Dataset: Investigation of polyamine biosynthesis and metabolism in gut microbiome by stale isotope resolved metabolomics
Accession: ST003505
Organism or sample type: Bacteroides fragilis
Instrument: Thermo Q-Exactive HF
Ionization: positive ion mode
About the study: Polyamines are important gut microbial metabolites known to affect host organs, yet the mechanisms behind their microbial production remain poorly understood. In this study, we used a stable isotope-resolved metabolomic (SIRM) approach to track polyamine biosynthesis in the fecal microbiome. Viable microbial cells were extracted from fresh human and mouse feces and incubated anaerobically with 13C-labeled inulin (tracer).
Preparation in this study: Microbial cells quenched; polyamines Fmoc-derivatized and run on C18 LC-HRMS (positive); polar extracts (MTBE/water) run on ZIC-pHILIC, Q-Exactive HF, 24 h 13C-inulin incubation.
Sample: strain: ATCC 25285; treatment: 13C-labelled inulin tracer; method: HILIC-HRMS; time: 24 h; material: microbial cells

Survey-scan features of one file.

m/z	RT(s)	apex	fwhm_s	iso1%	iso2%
610.2821	406	4.9e5	16	-	-
117.9977	407	5.3e5	3	-	-
118.1762	407	4.2e5	4	-	-
244.0927	407	1.5e6	15	-	-
230.6203	407	1.1e6	17	18	-
371.2284	407	1.0e6	20	-	-
358.1716	408	1.1e6	25	-	-
344.1337	408	8.2e5	29	-	-
344.1644	408	3.7e5	23	-	-
118.1748	409	7.7e5	4	-	-
243.1086	409	7.0e5	36	11	-
460.2330	409	5.3e5	17	21	-
331.2335	409	3.8e5	30	-	-
102.1280	410	2.6e6	8	-	-
343.1608	410	2.4e6	28	-	-
456.4235	410	1.8e6	36	-	-
356.2175	410	4.7e5	36	-	-
118.1590	411	1.6e6	3	-	-
542.7903	411	2.6e5	11	-	-
411.2346	413	3.5e5	14	-	-
202.0820	413	5.3e5	12	-	-
341.1564	413	4.4e5	33	-	-
457.4265	413	3.1e5	25	-	-
117.9983	414	4.7e5	5	-	-
486.3109	414	2.8e5	15	-	-
529.2976	414	2.5e5	19	-	-
246.1810	416	3.0e5	21	-	-
243.6592	416	2.7e5	14	-	-
170.0923	417	1.7e6	21	-	-
73.0847	417	1.6e6	22	-	-
119.0834	417	1.4e6	21	9	-
304.1499	417	9.6e5	63	-	-
198.1235	417	7.0e5	23	-	-
145.0971	417	4.8e5	20	-	-
304.8716	417	4.0e5	4	-	-
250.1529	417	4.0e5	15	-	-
123.1032	417	2.8e5	14	-	-
235.1650	417	3.2e5	17	-	-
72.1160	417	2.7e5	5	-	-
118.0126	419	1.5e6	7	-	-
473.3076	419	7.1e5	20	-	-
117.7156	419	5.4e5	12	-	-
118.4586	419	5.0e5	12	-	-
133.1336	419	2.6e5	13	-	-
118.0914	420	2.4e6	10	-	-
118.0909	420	1.9e6	19	-	-
485.3076	420	1.1e6	21	-	-
287.1428	420	3.9e5	58	-	-
351.1733	420	3.7e5	18	-	-
304.8760	420	3.3e5	4	-	-
334.1604	420	6.9e5	38	21	-
102.1280	421	2.3e6	5	-	-
243.1575	421	1.1e6	20	-	-
318.1656	421	6.8e5	37	-	-
118.0987	421	3.7e5	11	-	-
200.1756	421	2.7e5	18	-	-
488.2346	422	5.9e5	37	-	-
117.9973	422	5.4e5	5	-	-
285.1555	422	3.8e5	16	-	-
522.2189	422	3.4e5	29	-	-
361.2441	422	2.5e5	26	-	-
118.1761	422	7.1e5	6	-	-
118.0940	423	6.3e5	5	-	-
117.9434	424	4.1e5	9	-	-
102.1280	424	2.8e6	3	-	-
84.0813	424	6.8e5	18	-	-
304.8694	424	4.2e5	4	-	-
286.1394	425	2.6e6	71	-	-
118.0928	425	1.2e6	12	-	-
274.0918	425	8.4e5	32	-	-
553.2609	425	8.1e5	20	24	-
117.9984	425	5.9e5	5	-	-
118.0952	425	5.5e5	4	-	-
136.1063	425	3.2e5	14	-	-
277.1339	425	2.6e5	19	-	-
116.0654	426	8.4e5	4	-	-
288.2026	426	6.6e5	21	-	-
249.1449	426	6.1e5	17	27	-
344.1813	426	5.9e5	34	-	-
115.9848	426	4.1e5	2	-	-
630.3240	426	2.9e5	17	51	-
260.1967	426	6.6e5	24	17	-
285.0827	426	3.3e5	19	-	-
467.4204	426	2.6e5	8	-	-
116.0657	429	1.5e6	8	-	-
391.1819	429	3.0e5	42	-	-
214.6342	429	1.7e6	17	23	-
145.0606	429	3.2e5	14	-	-
245.1494	429	2.9e5	30	-	-
152.0566	430	1.4e6	14	-	-
115.9989	431	1.6e6	2	-	-
407.1656	431	2.5e5	13	-	-
245.1606	432	3.9e5	16	-	-
166.0722	432	8.1e5	13	-	-
116.1569	432	4.6e5	9	-	-
116.0658	434	2.3e6	8	-	-
198.0888	435	1.3e6	17	-	-
428.2615	435	1.1e6	16	-	-
267.1197	435	3.4e5	13	-	-
119.0834	436	2.4e5	4	-	-
116.0654	437	2.5e6	3	-	-
144.1382	437	3.3e5	19	-	-
306.0482	438	4.0e5	25	-	-
115.9846	438	1.4e6	3	-	-
116.0575	438	3.8e5	8	-	-
385.0729	438	3.4e5	22	-	-
392.2212	438	3.4e5	16	-	-
163.0712	438	3.2e5	24	-	-
181.0970	439	1.3e6	15	11	-
116.1578	439	1.1e6	3	-	-
115.7094	439	9.9e5	14	25	-
116.4334	439	8.7e5	14	-	-
127.1229	439	8.5e5	16	-	-
118.0774	439	8.0e5	24	-	-
115.9822	439	3.9e5	4	-	-
401.2026	439	3.5e5	25	-	-
116.0915	439	2.9e5	15	-	-
114.0550	440	4.8e5	27	-	-
116.0591	440	3.7e5	6	-	-
229.0929	440	2.6e5	15	-	-
120.0843	441	6.6e5	21	-	-
309.6655	441	6.3e5	18	-	-
116.0848	441	3.8e5	4	-	-
442.1915	441	2.4e5	13	-	-
304.8702	442	4.4e5	4	-	-
131.1624	443	3.5e5	24	-	-
619.3267	443	2.7e5	22	-	-
116.0828	445	4.3e5	10	-	-
116.1415	446	3.0e6	7	6	-
116.2089	446	4.4e5	13	-	-
115.9984	446	2.5e6	5	-	-
190.1265	446	3.8e5	19	-	-
236.1502	446	2.9e5	19	-	-
116.1428	447	1.5e6	2	11	-
116.0003	447	1.4e6	3	-	-
116.0657	448	3.1e6	11	-	-
116.0668	448	2.8e6	4	-	-
310.1670	448	2.7e5	3	-	-
618.3238	449	7.6e5	19	-	-
217.1181	449	3.3e5	24	-	-
354.2019	449	3.1e5	23	-	-
309.1474	449	2.5e5	26	-	-
470.2150	449	2.4e5	26	-	-
324.1284	449	2.4e5	20	-	-
136.0756	449	2.3e6	4	-	-
220.1178	449	3.0e5	25	-	-
273.6385	450	4.6e5	12	-	-
226.1548	451	3.3e5	13	-	-
157.0971	451	2.5e5	31	-	-
245.1241	452	1.1e6	18	-	-
202.0821	452	3.1e5	16	-	-
116.0756	452	3.1e6	8	-	-
291.6655	452	4.2e5	11	-	-
304.8751	452	3.3e5	9	-	-
182.0942	452	2.9e5	5	-	-
183.0774	452	2.7e5	13	-	-
115.9846	453	9.9e5	4	-	-
305.1340	453	6.1e5	17	-	-
582.3239	453	5.9e5	14	-	-
327.1580	453	4.8e5	30	-	-
116.0664	454	2.5e6	5	-	-
116.1418	454	2.0e6	2	-	-
182.0709	454	6.0e5	8	-	-
182.2211	454	4.6e5	5	-	-
116.0763	455	1.9e6	3	-	-
116.0778	455	1.1e6	2	-	-
116.1566	455	9.4e5	6	-	-
116.0800	455	6.8e5	9	-	-
166.0575	455	6.5e5	17	-	-
528.3134	455	5.8e5	14	-	-
219.1338	455	3.6e5	20	-	-
469.7138	456	5.0e5	25	-	-
279.1661	456	4.0e5	16	-	-
135.0678	456	2.5e5	19	-	-
546.2701	456	2.4e5	12	-	-
182.0716	456	7.2e5	13	-	-
556.3197	456	6.3e5	18	29	-
166.0500	456	3.4e5	5	-	-
217.0818	456	2.9e5	26	-	-
147.0439	457	6.5e5	18	-	-
264.6603	457	4.2e5	8	-	-
363.1545	457	3.5e5	11	-	-
418.2655	457	2.4e5	31	-	-
116.0667	458	1.8e6	6	-	-
182.0735	458	6.9e5	11	-	-
162.1041	458	2.4e5	8	-	-
249.0901	458	2.4e5	17	-	-
304.8726	458	3.7e5	4	-	-
285.1021	458	3.6e5	15	-	-
95.0496	458	2.5e5	17	-	-
132.1019	460	2.5e6	41	-	-
116.0783	460	5.1e5	2	-	-
116.0610	460	4.5e5	2	-	-
278.6634	461	2.1e6	18	6	-
206.1022	461	1.6e6	20	-	-
176.0917	461	1.6e6	19	9	-
119.0493	461	7.1e5	17	-	-
152.0566	461	6.2e5	19	-	-
134.0600	461	4.4e5	19	-	-
201.0869	461	3.5e5	19	-	-
